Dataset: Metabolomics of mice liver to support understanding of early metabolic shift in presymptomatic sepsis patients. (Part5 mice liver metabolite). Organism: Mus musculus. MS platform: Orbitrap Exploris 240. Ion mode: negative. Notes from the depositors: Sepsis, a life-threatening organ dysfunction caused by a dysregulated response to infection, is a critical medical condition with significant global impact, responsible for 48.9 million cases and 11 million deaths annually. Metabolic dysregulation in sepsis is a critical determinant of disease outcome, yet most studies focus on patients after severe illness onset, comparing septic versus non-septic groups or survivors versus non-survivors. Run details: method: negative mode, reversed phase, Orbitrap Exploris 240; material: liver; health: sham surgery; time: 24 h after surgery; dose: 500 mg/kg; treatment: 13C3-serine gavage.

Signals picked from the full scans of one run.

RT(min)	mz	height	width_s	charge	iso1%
1.33	310.968	5.3e4	4	-	-
1.33	382.921	5.2e4	4	-	-
1.33	276.915	5.1e4	2	-	-
1.33	384.073	4.4e4	3	-	-
1.35	116.929	2.0e5	3	-	-
1.35	110.976	1.8e5	3	-	-
1.35	344.948	1.5e5	5	-	-
1.35	283.939	1.5e5	4	-	-
1.35	152.002	1.2e5	2	-	-
1.35	346.944	1.1e5	3	-	-
1.35	313.881	9.6e4	3	-	-
1.35	284.947	9.3e4	3	-	-
1.35	290.172	6.2e4	3	-	-
1.35	380.925	6.1e4	4	-	-
1.35	230.151	5.9e4	3	-	-
1.35	307.892	4.5e4	3	-	-
1.37	215.905	2.1e5	3	-	-
1.37	164.836	1.9e5	9	-	-
1.37	217.902	1.6e5	3	-	-
1.37	179.928	1.4e5	3	-	-
1.37	289.116	9.5e4	3	-	-
1.37	183.848	9.2e4	9	-	-
1.37	274.152	8.6e4	4	-	-
1.37	189.957	7.0e4	3	-	-
1.37	288.132	5.9e4	2	-	-
1.37	225.934	4.5e4	3	-	-
1.38	300.040	1.6e5	3	-	-
1.38	313.952	1.5e5	4	-	-
1.38	166.029	1.1e5	3	-	-
1.38	185.845	6.6e4	9	-	-
1.39	146.082	2.8e5	3	-	-
1.39	152.120	1.8e5	3	-	-
1.39	273.121	1.3e5	3	-	-
1.39	126.881	1.2e5	5	-	-
1.39	170.871	1.1e5	5	-	-
1.39	136.910	1.0e5	5	-	-
1.39	128.878	9.3e4	5	-	-
1.39	180.900	7.6e4	6	-	-
1.39	172.868	7.4e4	5	-	-
1.39	315.949	7.3e4	4	-	-
1.39	334.011	6.5e4	3	-	-
1.39	189.858	4.9e4	9	-	-
1.40	215.067	1.2e5	3	-	-
1.40	180.973	1.0e5	19	-	-
1.40	558.065	6.2e4	3	1	19
1.41	217.866	3.4e5	3	-	-
1.41	127.870	2.4e5	3	-	-
1.41	207.837	2.0e5	4	-	-
1.41	205.840	1.8e5	5	-	-
1.41	197.902	1.6e5	7	-	-
1.41	219.846	1.4e5	9	-	-
1.41	229.874	9.8e4	7	-	-
1.41	163.847	7.6e4	3	-	-
1.41	219.863	6.8e4	3	-	-
1.41	301.906	6.5e4	3	-	-
1.41	213.017	4.9e4	4	-	-
1.43	233.078	2.2e5	4	1	11
1.43	343.995	1.0e5	25	1	12
1.43	175.072	6.4e4	4	-	-
1.43	307.856	6.3e4	9	-	-
1.43	131.046	4.5e4	3	-	-
1.44	465.974	3.3e5	3	1	26
1.44	476.003	1.6e5	3	1	30
1.44	503.948	7.4e4	3	-	-
1.45	302.147	1.7e5	3	1	10
1.45	400.092	1.4e5	3	1	25
1.45	486.032	1.4e5	5	1	27
1.45	441.033	1.2e5	5	-	-
1.45	458.112	1.2e5	3	1	45
1.45	390.124	1.1e5	5	1	42
1.45	380.096	9.7e4	4	1	30
1.45	407.115	8.9e4	3	-	-
1.45	440.026	8.1e4	8	-	-
1.45	719.202	4.8e4	3	-	-
1.45	457.079	4.3e4	6	-	-
1.46	283.078	2.2e5	4	1	10
1.46	203.067	1.8e5	3	-	-
1.46	246.109	1.3e5	3	-	-
1.46	344.119	1.2e5	5	1	38
1.46	555.089	9.4e4	3	1	52
1.46	142.051	7.8e4	3	-	-
1.46	502.178	5.8e4	2	-	-
1.46	221.067	4.9e4	5	-	-
1.47	374.042	2.6e5	3	-	-
1.47	259.986	2.5e5	3	-	-
1.47	417.917	2.3e5	3	1	25
1.47	214.989	1.9e5	3	-	-
1.47	220.083	1.5e5	5	-	-
1.47	267.994	1.3e5	3	-	-
1.47	388.058	1.3e5	3	-	-
1.47	249.957	1.1e5	3	-	-
1.47	119.035	1.1e5	5	-	-
1.47	260.089	1.0e5	3	-	-
1.47	266.088	8.5e4	5	-	-
1.47	274.104	7.1e4	3	-	-
1.47	258.979	6.8e4	3	-	-
1.47	241.926	6.0e4	3	-	-
1.47	371.911	4.8e4	3	-	-
1.49	465.974	2.6e5	5	-	-
1.49	467.970	1.7e5	3	-	-
